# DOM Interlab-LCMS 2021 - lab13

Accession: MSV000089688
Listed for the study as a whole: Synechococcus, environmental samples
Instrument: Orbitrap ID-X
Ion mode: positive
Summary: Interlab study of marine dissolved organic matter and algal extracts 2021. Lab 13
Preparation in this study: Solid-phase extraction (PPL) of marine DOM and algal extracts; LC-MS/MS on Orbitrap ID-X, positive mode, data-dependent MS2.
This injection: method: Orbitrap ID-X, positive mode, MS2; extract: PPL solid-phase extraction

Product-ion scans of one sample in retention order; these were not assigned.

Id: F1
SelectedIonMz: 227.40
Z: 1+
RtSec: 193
mz: [70.13,81.15,151.26,133.23,95.18,109.21,215.34,179.28,109.17,116.19,147.26,188.10,105.17,119.20]
intensity: [100,8,7,7,7,6,5,5,4,4,4,4,4,3]

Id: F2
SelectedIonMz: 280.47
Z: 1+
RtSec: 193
mz: [280.47,280.43,280.37,216.27,280.40,280.41,138.26,196.33,220.28,85.04,234.30,234.15,173.54,280.51]
intensity: [100,24,10,8,6,4,4,4,4,4,3,3,3,3]

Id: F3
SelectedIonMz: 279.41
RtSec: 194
mz: [279.37,279.41,261.38,219.27,149.17,201.25,247.35,216.27,279.45,216.13,198.24,217.35,172.09,233.36]
intensity: [100,90,38,35,25,13,13,11,10,6,5,5,4,4]

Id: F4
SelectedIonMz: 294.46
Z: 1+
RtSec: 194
mz: [294.46,294.50,294.42,120.20,276.43,277.39,173.54,230.38,248.41,235.34,58.12,234.38,263.36,96.18]
intensity: [100,30,8,5,5,4,4,3,3,3,2,2,2,2]

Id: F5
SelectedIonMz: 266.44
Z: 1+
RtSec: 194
mz: [266.44,266.40,266.47,248.37,266.37,234.34,235.34,206.32,173.54,217.31,124.20,222.37,248.34,103.14]
intensity: [100,32,12,11,9,6,6,5,5,5,5,4,4,4]

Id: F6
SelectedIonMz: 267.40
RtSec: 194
mz: [267.40,267.44,235.34,222.37,124.20,235.38,217.31,190.31,103.14,249.37,189.29,95.18,81.15,250.36]
intensity: [100,71,49,35,29,22,17,16,15,15,15,12,10,10]

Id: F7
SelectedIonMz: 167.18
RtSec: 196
mz: [85.04,103.07,121.10,167.24,57.02,79.13,144.14,121.18,149.21,107.19,126.11,93.16,139.21,57.09]
intensity: [100,26,12,9,8,6,5,5,5,5,5,5,4,4]

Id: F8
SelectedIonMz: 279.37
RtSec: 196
mz: [279.37,279.41,219.27,261.38,149.17,201.25,247.35,279.45,216.27,233.36,216.13,173.54,188.28,172.09]
intensity: [100,51,36,21,17,10,9,7,6,5,5,4,3,3]

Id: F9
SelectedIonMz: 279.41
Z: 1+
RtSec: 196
mz: [121.18,264.38,263.40,173.54,203.31,81.15,249.37,264.35,124.20,151.22,235.19,235.38,138.23,263.36]
intensity: [100,59,57,39,29,28,28,28,27,27,26,26,26,25]

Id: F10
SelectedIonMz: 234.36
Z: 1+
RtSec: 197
mz: [234.38,110.17,128.20,194.12,202.31,234.34,234.42,152.22,174.30,74.13,116.19,114.17,111.15,202.32]
intensity: [100,26,18,18,17,13,13,11,11,9,9,8,7,6]

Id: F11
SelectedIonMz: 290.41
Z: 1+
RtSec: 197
mz: [138.19,126.18,275.41,275.37,173.55,176.32,274.38,139.20,274.42,260.39,140.20,251.30,218.33,233.31]
intensity: [100,66,56,48,48,47,45,41,40,40,38,30,30,30]

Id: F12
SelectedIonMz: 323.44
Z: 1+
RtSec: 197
mz: [173.54,307.43,93.13,293.40,308.42,308.46,247.35,284.58,75.10,280.40,237.35,205.29,279.41,265.38]
intensity: [100,96,70,59,58,56,38,36,36,34,32,29,27,26]

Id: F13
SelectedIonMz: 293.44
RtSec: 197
mz: [293.44,275.41,293.48,293.40,275.37,247.39,276.43,96.18,276.40,233.32,261.38,243.32,173.54,159.27]
intensity: [100,31,24,22,17,9,8,6,6,6,6,6,5,5]

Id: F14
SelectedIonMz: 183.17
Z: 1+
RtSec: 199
mz: [114.08,132.10,57.00,142.10,123.20,73.01,91.04,160.13,95.18,119.09,98.07,99.14,81.15,165.25]
intensity: [100,20,16,15,11,8,8,7,6,6,4,4,4,4]

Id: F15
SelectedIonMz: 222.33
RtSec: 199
mz: [222.33,222.37,91.14,222.41,190.27,105.17,58.12,162.25,148.22,119.17,130.22,112.08,178.30,135.18]
intensity: [100,64,39,21,20,19,18,10,9,9,8,7,7,7]

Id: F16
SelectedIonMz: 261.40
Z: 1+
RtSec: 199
mz: [86.18,132.23,84.13,261.40,198.31,244.36,130.18,261.38,142.19,86.15,169.25,261.42,152.26,102.16]
intensity: [100,66,50,19,19,16,15,6,5,5,4,3,2,2]

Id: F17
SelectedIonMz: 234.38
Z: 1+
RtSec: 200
mz: [234.38,174.30,110.17,202.32,202.31,128.20,152.22,234.34,212.15,234.42,74.13,189.11,116.19,114.17]
intensity: [100,18,15,13,11,10,8,7,7,7,6,6,5,5]

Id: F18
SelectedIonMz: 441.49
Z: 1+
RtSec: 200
mz: [284.41,286.43,173.54,412.59,283.41,407.54,389.47,425.53,314.45,408.54,407.50,169.22,361.45,247.33]
intensity: [100,81,57,29,18,17,14,14,13,13,12,12,12,12]

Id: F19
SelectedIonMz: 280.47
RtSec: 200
mz: [280.47,280.43,280.40,280.37,196.33,280.50,216.13,180.28,262.44,224.35,121.18,172.09,262.40,220.28]
intensity: [100,41,14,13,9,8,6,4,4,4,4,4,4,4]

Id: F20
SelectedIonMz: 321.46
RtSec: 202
mz: [321.46,321.50,303.43,259.40,173.54,321.43,321.54,289.40,262.37,275.41,303.45,205.29,271.38,138.19]
intensity: [100,32,18,10,9,6,6,6,4,4,3,3,3,3]

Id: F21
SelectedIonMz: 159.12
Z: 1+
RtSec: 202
mz: [85.11,55.99,115.09,57.09,97.16,71.12,159.22,91.04,93.16,113.17,136.08,95.18,79.13,73.01]
intensity: [100,64,38,35,31,30,26,19,18,17,16,14,14,14]

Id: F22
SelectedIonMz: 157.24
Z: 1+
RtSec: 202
mz: [93.16,97.16,139.21,79.13,111.19,121.18,95.14,91.14,157.24,69.14,55.07,67.12,95.18,81.11]
intensity: [100,99,94,56,46,30,13,12,11,10,8,6,4,4]

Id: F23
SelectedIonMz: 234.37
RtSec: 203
mz: [234.38,174.30,202.32,110.17,202.31,234.34,234.42,212.15,128.20,152.22,189.11,74.13,194.12,72.12]
intensity: [100,18,13,11,8,6,6,6,5,5,4,4,3,3]

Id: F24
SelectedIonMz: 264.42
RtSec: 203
mz: [264.42,264.46,264.38,247.35,229.32,232.33,246.39,173.54,246.36,204.30,190.31,264.35,173.12,218.33]
intensity: [100,53,47,29,28,10,8,7,6,5,5,5,4,4]

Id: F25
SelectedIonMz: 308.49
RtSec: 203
mz: [308.49,308.45,308.53,291.42,308.42,308.44,137.20,59.11,249.37,290.46,277.39,291.39,263.40,277.36]
intensity: [100,30,12,8,7,6,5,5,5,4,4,4,3,3]

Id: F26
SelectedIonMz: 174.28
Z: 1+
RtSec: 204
mz: [139.21,157.24,93.16,97.16,111.19,79.13,121.18,114.20,174.30,69.14,174.26,95.18,95.14,91.14]
intensity: [100,69,58,48,39,22,14,7,5,5,4,3,3,3]

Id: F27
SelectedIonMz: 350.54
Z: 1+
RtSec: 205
mz: [325.51,212.31,307.48,184.29,167.25,321.43,173.54,326.51,335.50,308.47,195.27,336.44,240.34,335.46]
intensity: [100,40,30,25,25,22,17,16,16,12,11,9,8,8]

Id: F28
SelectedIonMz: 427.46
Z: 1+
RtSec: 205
mz: [427.46,269.38,271.40,129.18,111.15,101.16,173.54,299.42,427.60,270.38,85.19,269.48,147.21,71.16]
intensity: [100,40,19,7,7,7,7,6,5,5,5,5,5,5]

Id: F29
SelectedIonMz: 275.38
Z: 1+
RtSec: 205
mz: [172.21,275.41,101.14,194.12,257.38,275.38,69.14,258.34,275.45,212.15,215.30,140.21,114.08,127.15]
intensity: [100,29,24,13,12,11,10,9,7,5,5,4,3,3]

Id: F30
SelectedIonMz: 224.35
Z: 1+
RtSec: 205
mz: [114.08,224.35,160.13,93.16,224.39,132.10,165.22,142.10,121.18,79.13,58.12,73.01,91.14,57.00]
intensity: [100,95,58,54,52,48,37,34,23,16,12,11,10,9]

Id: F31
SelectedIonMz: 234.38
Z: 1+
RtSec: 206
mz: [234.38,174.30,202.32,110.17,234.34,194.12,234.42,202.31,128.20,74.13,175.26,152.22,189.11,171.08]
intensity: [100,18,12,9,9,8,6,5,4,3,3,3,3,3]

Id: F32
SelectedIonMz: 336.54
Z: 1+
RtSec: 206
mz: [336.51,70.13,336.54,336.48,336.55,319.45,319.49,173.54,208.25,112.20,60.12,305.42,180.28,301.42]
intensity: [100,84,75,45,37,32,21,19,18,17,15,14,13,12]

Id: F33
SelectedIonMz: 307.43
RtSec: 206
mz: [307.47,307.43,289.40,307.51,275.37,173.54,307.39,290.39,229.32,275.41,247.35,261.38,221.12,279.37]
intensity: [100,78,15,11,9,8,7,6,6,6,5,5,4,4]

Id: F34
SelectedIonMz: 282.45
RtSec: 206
mz: [282.45,282.49,197.24,282.41,127.16,169.22,264.38,213.25,264.42,282.38,208.34,204.30,173.54,265.38]
intensity: [100,66,37,25,15,14,11,8,7,6,6,5,4,4]

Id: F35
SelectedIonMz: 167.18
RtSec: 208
mz: [85.04,103.07,121.10,57.02,107.19,93.16,167.25,126.11,57.09,167.24,167.27,79.13,149.24,139.21]
intensity: [100,22,11,10,7,5,5,5,5,5,5,5,5,4]

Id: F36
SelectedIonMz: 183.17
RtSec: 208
mz: [114.08,142.10,132.10,123.20,57.00,73.01,119.09,91.04,160.13,95.18,183.33,81.15,98.07,137.20]
intensity: [100,17,17,14,14,10,8,8,7,7,6,5,5,5]

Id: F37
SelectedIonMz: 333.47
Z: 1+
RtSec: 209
mz: [333.47,315.45,301.42,333.51,202.31,125.18,333.44,86.15,283.39,111.15,128.20,184.28,83.13,255.37]
intensity: [100,37,17,16,15,14,14,13,13,11,11,10,10,9]

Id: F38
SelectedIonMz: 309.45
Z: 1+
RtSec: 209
mz: [309.45,59.11,309.49,291.42,173.54,277.39,259.36,309.41,292.41,117.21,263.40,246.36,250.35,277.36]
intensity: [100,45,40,23,12,11,9,9,8,7,7,7,6,5]

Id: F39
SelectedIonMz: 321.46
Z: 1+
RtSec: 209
mz: [321.46,321.50,303.43,289.40,173.54,229.32,321.53,261.38,303.40,321.42,247.36,271.38,275.41,259.40]
intensity: [100,30,20,13,10,8,6,5,5,5,5,5,5,4]

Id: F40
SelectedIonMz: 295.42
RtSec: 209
mz: [295.46,295.42,86.18,295.53,277.39,263.36,295.50,245.37,278.38,235.34,173.54,217.31,263.40,173.55]
intensity: [100,80,38,38,22,21,21,13,12,12,12,11,11,10]

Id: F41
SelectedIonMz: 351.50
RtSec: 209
mz: [351.50,351.54,333.47,351.47,319.44,301.42,351.58,291.42,173.54,259.36,246.36,120.20,307.43,84.16]
intensity: [100,48,21,21,16,10,9,9,9,8,8,7,7,6]

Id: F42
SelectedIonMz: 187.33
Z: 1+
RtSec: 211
mz: [187.33,124.24,170.29,169.30,81.15,79.13,137.20,109.17,67.12,173.54,88.11,107.19,113.17,152.26]
intensity: [100,26,24,18,15,13,10,10,9,8,8,8,7,7]

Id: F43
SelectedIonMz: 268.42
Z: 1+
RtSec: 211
mz: [268.46,268.42,169.22,268.38,222.37,268.40,127.16,173.54,208.30,236.33,201.28,250.37,250.40,141.19]
intensity: [100,54,26,18,13,12,12,9,9,9,8,8,7,7]

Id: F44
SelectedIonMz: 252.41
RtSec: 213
mz: [252.41,252.37,252.45,88.13,220.31,188.10,234.34,234.38,252.36,234.33,192.29,220.28,252.39,176.28]
intensity: [100,30,20,10,9,8,7,6,6,5,5,5,5,4]

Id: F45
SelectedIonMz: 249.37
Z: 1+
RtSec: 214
mz: [88.13,233.32,215.29,146.20,140.21,164.23,59.11,120.20,122.18,206.13,233.36,234.34,188.10,95.14]
intensity: [100,36,21,19,17,15,12,9,8,6,5,4,3,3]

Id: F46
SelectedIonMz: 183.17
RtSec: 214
mz: [114.08,183.29,132.11,142.10,138.23,57.00,123.20,73.01,91.04,160.13,119.09,95.18,95.14,183.28]
intensity: [100,19,18,18,17,17,16,12,8,8,7,7,6,6]

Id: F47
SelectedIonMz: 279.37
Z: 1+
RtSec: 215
mz: [279.37,279.41,219.27,149.17,247.35,261.38,201.25,279.45,219.33,216.13,229.32,172.09,103.14,262.37]
intensity: [100,47,38,18,14,13,10,8,5,5,4,4,3,2]

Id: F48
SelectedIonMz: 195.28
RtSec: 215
mz: [195.28,89.15,138.20,114.08,195.34,195.31,133.22,195.31,110.07,135.21,73.01,195.26,195.29,93.16]
intensity: [100,88,75,39,38,33,33,30,28,19,16,16,14,14]

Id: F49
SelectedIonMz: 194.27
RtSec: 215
mz: [194.32,194.31,135.18,194.27,150.24,194.35,138.22,162.25,179.28,112.08,134.23,130.15,176.28,137.22]
intensity: [100,67,31,19,18,18,17,17,14,10,10,8,8,8]

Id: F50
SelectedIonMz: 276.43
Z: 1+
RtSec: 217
mz: [276.43,113.17,276.47,276.40,85.15,212.15,131.20,173.54,179.28,206.32,241.35,181.27,99.08,101.16]
intensity: [100,26,17,17,13,8,6,6,5,5,4,4,3,3]

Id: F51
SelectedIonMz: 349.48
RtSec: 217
mz: [349.49,349.52,331.49,349.56,331.46,173.54,317.43,309.45,289.41,303.43,305.45,349.45,110.17,218.33]
intensity: [100,81,27,23,15,15,12,8,8,7,6,6,6,6]

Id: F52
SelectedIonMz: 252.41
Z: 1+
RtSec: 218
mz: [98.16,195.31,130.21,70.13,173.54,237.32,95.18,107.19,121.22,237.36,195.33,223.33,93.16,196.29]
intensity: [100,22,15,14,7,5,5,5,4,4,4,4,4,3]

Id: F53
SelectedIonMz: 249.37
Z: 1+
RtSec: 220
mz: [231.34,249.37,216.30,203.32,188.28,249.41,187.27,232.35,174.25,201.30,85.04]
intensity: [100,42,18,11,10,2,2,2,1,1,1]

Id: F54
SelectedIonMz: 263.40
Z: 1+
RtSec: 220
mz: [263.40,213.31,231.34,245.37,158.25,216.32,263.36,144.22,174.26,263.46,70.13,185.29,263.44,198.27]
intensity: [100,20,14,12,10,9,5,5,4,3,3,3,3,3]

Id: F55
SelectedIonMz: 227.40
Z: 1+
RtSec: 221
mz: [100.21,227.40,209.37,55.11,83.17,164.10,111.15,227.36,120.09,85.04,182.13,209.28,149.24,121.18]
intensity: [100,40,21,12,7,2,2,2,2,2,1,1,1,1]

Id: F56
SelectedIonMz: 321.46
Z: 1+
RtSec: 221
mz: [289.40,321.46,321.50,230.33,303.43,229.32,321.54,290.41,321.43,271.38,261.38,304.42,136.19,275.41]
intensity: [100,91,25,11,11,9,9,7,6,5,5,5,4,4]

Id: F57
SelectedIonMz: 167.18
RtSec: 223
mz: [85.04,103.07,121.10,57.02,107.19,57.09,167.25,79.13,144.14,93.16,167.27,167.24,139.21,167.19]
intensity: [100,25,11,8,7,6,6,6,5,5,5,4,4,4]

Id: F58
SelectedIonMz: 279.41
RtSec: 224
mz: [279.37,279.41,219.27,279.45,261.38,149.17,247.35,201.25,229.32,177.20,216.13,219.33,187.27,172.09]
intensity: [100,64,36,19,18,14,10,9,7,6,6,4,3,3]

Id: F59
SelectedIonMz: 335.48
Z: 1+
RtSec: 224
mz: [188.28,174.25,128.20,102.16,146.23,59.11,335.50,335.48,114.17,100.17,86.15,335.53,189.28,88.13]
intensity: [100,95,39,35,26,17,16,14,10,9,9,7,6,6]

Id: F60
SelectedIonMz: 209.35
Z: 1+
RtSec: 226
mz: [59.11,103.18,89.15,85.04,191.31,133.22,209.34,209.34,209.37,103.07,86.05,209.30,149.24,147.25]
intensity: [100,52,34,21,13,11,9,9,7,5,4,4,3,3]

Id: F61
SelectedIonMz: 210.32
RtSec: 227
mz: [210.36,178.26,210.32,119.20,150.24,59.11,151.26,146.17,178.30,210.39,192.29,136.25,210.28,60.11]
intensity: [100,92,91,72,70,64,45,38,32,30,28,27,27,24]

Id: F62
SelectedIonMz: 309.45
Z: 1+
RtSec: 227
mz: [309.45,120.20,309.49,162.24,59.11,291.42,309.41,277.39,291.39,292.41,123.20,249.37,116.19,259.36]
intensity: [100,66,36,27,27,18,16,15,13,9,8,7,7,6]

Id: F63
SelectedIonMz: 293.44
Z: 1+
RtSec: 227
mz: [293.44,275.41,231.38,293.48,293.40,249.41,203.36,261.39,276.40,233.36,275.38,247.39,261.38,173.54]
intensity: [100,27,24,16,15,8,8,6,5,4,4,4,4,4]

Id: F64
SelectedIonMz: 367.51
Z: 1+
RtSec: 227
mz: [367.51,367.55,335.46,349.49,122.13,303.40,144.21,317.43,367.59,191.24,327.40,350.47,275.38,239.29]
intensity: [100,76,57,23,18,18,17,16,16,15,14,13,12,11]

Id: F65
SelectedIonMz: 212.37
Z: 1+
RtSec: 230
mz: [212.37,138.26,84.16,212.34,89.04,85.04,212.35,180.28,212.30,152.22,93.16,107.07,103.07,152.26]
intensity: [100,61,16,5,4,4,4,2,2,2,1,1,1,1]

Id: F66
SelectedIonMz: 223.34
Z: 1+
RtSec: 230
mz: [117.17,59.11,114.08,160.13,87.13,223.37,168.23,132.10,89.15,209.30,142.10,223.33,173.54,120.20]
intensity: [100,65,19,12,11,11,9,8,8,7,7,5,4,4]

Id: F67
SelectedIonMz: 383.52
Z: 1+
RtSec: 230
mz: [383.52,351.47,383.56,365.50,319.41,291.39,275.38,383.71,333.44,352.47,383.60,261.38,248.30,323.44]
intensity: [100,63,23,20,15,14,11,11,10,10,7,6,6,6]

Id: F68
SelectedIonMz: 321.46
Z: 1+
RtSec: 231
mz: [321.46,321.50,289.40,303.43,201.30,321.43,219.33,261.38,304.42,243.35,262.32,271.38,321.54,196.29]
intensity: [100,25,23,16,12,7,6,5,4,4,4,4,4,3]

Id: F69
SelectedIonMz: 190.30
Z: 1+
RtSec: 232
mz: [173.25,137.20,162.22,109.17,155.22,81.15,190.24,149.17,120.20,111.15,127.20,190.31,190.29,106.07]
intensity: [100,97,79,42,37,36,32,30,24,22,17,14,10,6]

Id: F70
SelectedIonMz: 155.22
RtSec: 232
mz: [114.20,111.15,81.15,155.22,114.08,109.17,83.13,73.01,91.04,67.12,137.20,155.31,129.18,79.13]
intensity: [100,98,80,76,47,45,43,40,34,28,27,25,24,22]

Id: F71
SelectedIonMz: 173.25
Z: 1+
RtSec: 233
mz: [109.17,137.20,81.15,111.15,127.20,155.22,173.25,79.13,67.12,83.13,55.07,85.15,85.11,91.14]
intensity: [100,94,79,35,20,19,12,11,11,9,8,8,7,5]

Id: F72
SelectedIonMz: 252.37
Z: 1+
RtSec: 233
mz: [234.34,216.32,252.41,252.37,252.45,88.13,220.32,220.28,188.29,192.29,206.32,132.21,188.10,252.34]
intensity: [100,81,69,63,32,28,24,14,13,12,12,12,11,10]

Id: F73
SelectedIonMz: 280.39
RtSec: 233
mz: [280.47,280.43,248.34,280.40,280.37,280.41,262.37,149.17,202.29,220.28,177.20,189.27,174.26,280.51]
intensity: [100,53,47,43,23,17,13,9,7,7,7,7,7,6]

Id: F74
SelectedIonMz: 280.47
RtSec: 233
mz: [280.47,280.43,248.34,280.40,280.37,280.41,280.50,262.37,176.28,263.40,149.17,264.42,174.26,262.40]
intensity: [100,41,30,26,12,8,7,6,6,6,5,5,5,5]

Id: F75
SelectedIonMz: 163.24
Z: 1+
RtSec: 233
mz: [163.28,121.18,163.25,105.14,103.16,135.21,163.24,105.17,148.25,91.14,163.20,131.18,95.14,122.18]
intensity: [100,44,39,32,26,24,21,11,11,10,8,7,6,4]

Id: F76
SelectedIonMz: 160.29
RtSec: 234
mz: [86.18,55.11,83.17,160.29,69.14,160.23,114.08,160.27,58.12,143.25,132.11,111.19,120.20,57.00]
intensity: [100,15,15,14,10,9,6,5,4,4,4,3,2,2]

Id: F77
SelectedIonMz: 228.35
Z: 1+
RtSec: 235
mz: [122.22,228.39,182.30,228.35,136.25,95.18,154.28,119.20,210.36,150.24,133.23,93.16,80.13,228.33]
intensity: [100,68,68,49,25,20,18,17,15,13,12,10,10,8]

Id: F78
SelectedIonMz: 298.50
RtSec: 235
mz: [298.50,240.40,298.46,298.42,298.44,173.54,127.16,280.40,280.43,248.34,197.30,280.47,298.47,266.37]
intensity: [100,86,64,20,19,18,14,13,12,12,11,11,10,9]

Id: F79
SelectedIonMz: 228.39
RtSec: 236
mz: [122.22,228.39,182.30,228.35,136.25,154.28,95.18,119.20,210.36,133.23,150.24,80.13,93.16,228.33]
intensity: [100,68,66,52,26,23,20,20,15,14,12,11,9,8]

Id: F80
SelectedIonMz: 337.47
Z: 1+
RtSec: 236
mz: [337.47,337.51,305.42,319.45,261.38,337.55,275.41,161.27,247.39,293.44,173.55,243.35,277.39,320.43]
intensity: [100,27,13,13,9,8,8,8,6,3,3,3,3,3]

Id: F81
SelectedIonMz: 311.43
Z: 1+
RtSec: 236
mz: [124.20,311.43,235.34,311.47,279.37,311.51,138.19,161.26,293.44,135.18,209.32,293.40,261.35,237.35]
intensity: [100,55,46,45,32,14,12,11,9,8,7,7,7,5]

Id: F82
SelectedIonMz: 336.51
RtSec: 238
mz: [336.51,336.55,305.42,336.48,319.45,261.38,247.39,275.41,161.27,173.54,277.39,243.35,189.29,336.49]
intensity: [100,79,45,43,37,25,24,22,21,11,10,8,8,8]

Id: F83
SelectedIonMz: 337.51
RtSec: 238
mz: [337.47,337.51,305.42,319.45,161.27,275.41,261.38,247.39,337.55,293.44,173.54,277.39,306.42,287.39]
intensity: [100,18,14,9,9,8,7,7,5,3,3,2,2,2]

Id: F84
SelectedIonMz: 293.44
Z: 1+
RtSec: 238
mz: [293.44,293.48,275.41,293.40,261.38,173.54,233.36,276.40,243.35,162.25,206.32,215.33,179.28,235.38]
intensity: [100,44,13,9,9,6,6,5,5,4,4,4,3,3]

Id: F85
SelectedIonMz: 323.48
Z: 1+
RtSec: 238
mz: [323.48,323.52,323.44,87.13,291.39,291.42,305.45,305.41,306.44,211.20,173.55,111.15,306.40,69.10]
intensity: [100,43,40,14,14,14,13,11,11,11,9,9,8,8]

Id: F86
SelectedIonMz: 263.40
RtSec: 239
mz: [263.40,245.37,263.36,217.35,231.34,263.44,203.28,263.44,231.31,202.31,240.26,230.33,245.20,246.36]
intensity: [100,94,31,10,9,8,8,8,8,7,7,5,5,4]

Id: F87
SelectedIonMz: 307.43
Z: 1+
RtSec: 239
mz: [307.43,275.38,307.47,113.17,115.15,257.35,245.34,71.12,307.51,289.40,247.35,289.44,229.32,173.54]
intensity: [100,63,50,24,21,21,11,10,9,9,9,7,6,5]

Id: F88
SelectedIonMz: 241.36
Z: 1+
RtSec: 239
mz: [130.22,70.13,84.13,241.36,181.28,209.30,241.39,223.33,160.13,132.10,182.26,200.40,135.21,181.27]
intensity: [100,65,61,27,24,16,12,7,6,5,5,5,4,4]

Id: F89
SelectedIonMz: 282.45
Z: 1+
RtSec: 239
mz: [282.45,282.49,282.41,264.38,130.22,241.36,264.42,211.28,70.13,208.34,84.13,204.30,250.39,181.28]
intensity: [100,26,21,15,14,13,9,9,7,7,6,5,4,4]

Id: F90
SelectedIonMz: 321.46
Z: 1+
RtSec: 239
mz: [321.46,321.50,303.43,321.57,321.54,289.40,321.43,173.54,304.42,261.38,262.48,259.40,124.20,152.29]
intensity: [100,47,20,17,16,16,14,7,6,6,6,6,5,5]

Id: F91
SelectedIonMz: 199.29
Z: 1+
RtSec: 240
mz: [99.14,199.28,170.23,105.14,71.12,135.21,163.24,74.17,181.27,115.09,93.16,139.21,199.38,121.18]
intensity: [100,78,39,28,26,25,20,19,16,14,14,12,10,10]
